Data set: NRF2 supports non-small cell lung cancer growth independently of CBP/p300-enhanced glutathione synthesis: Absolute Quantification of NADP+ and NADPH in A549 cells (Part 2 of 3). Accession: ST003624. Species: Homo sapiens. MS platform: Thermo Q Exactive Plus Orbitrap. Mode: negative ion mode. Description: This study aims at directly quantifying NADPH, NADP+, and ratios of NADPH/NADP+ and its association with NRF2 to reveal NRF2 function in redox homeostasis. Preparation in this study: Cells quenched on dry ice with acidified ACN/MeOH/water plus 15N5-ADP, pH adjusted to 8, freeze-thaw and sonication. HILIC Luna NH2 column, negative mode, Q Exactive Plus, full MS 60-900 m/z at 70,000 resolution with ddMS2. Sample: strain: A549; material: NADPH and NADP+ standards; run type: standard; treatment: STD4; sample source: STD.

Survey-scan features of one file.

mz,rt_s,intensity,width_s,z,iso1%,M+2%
217.027,650,3.7e4,8,-,-,-
141.001,650,3.5e4,6,-,-,-
157.951,650,2.9e4,12,-,-,-
99.007,650,2.0e5,2,-,-,-
376.998,650,3.5e4,7,-,-,-
216.972,650,3.2e4,4,-,-,-
141.012,652,3.0e5,9,-,-,-
156.944,653,1.0e6,5,-,-,-
175.043,653,9.8e5,6,-,-,-
61.988,654,1.0e6,4,-,-,-
216.983,654,4.8e4,11,-,-,-
94.981,654,1.1e6,2,-,-,-
172.950,654,7.6e4,12,-,-,-
156.944,654,9.4e5,2,-,-,-
73.030,654,4.2e5,3,-,-,-
141.012,654,3.1e5,12,-,-,-
173.961,655,2.8e4,6,-,-,-
202.030,656,2.7e4,3,-,-,-
216.968,656,2.9e4,14,-,-,-
156.944,656,9.2e5,3,-,-,-
132.982,656,4.5e5,4,1,3,-
142.018,657,3.0e4,11,-,-,-
94.981,658,1.1e6,5,-,-,-
175.043,658,1.0e6,4,-,-,-
76.970,658,3.3e5,5,-,-,-
172.966,658,6.4e4,13,-,-,-
143.021,658,3.0e5,3,-,-,-
216.979,659,3.0e4,3,-,-,-
61.988,659,9.9e5,6,-,-,-
175.043,659,9.6e5,3,-,-,-
73.030,659,3.6e5,1,-,-,-
141.005,659,3.7e4,2,-,-,-
156.944,659,8.9e5,2,-,-,-
172.951,660,7.3e4,10,-,-,-
94.981,662,1.1e6,2,-,-,-
76.970,662,2.9e5,3,-,-,-
156.944,662,9.7e5,3,-,-,-
73.030,662,3.8e5,2,-,-,-
217.027,664,2.7e4,6,-,-,-
61.988,664,1.0e6,4,-,-,-
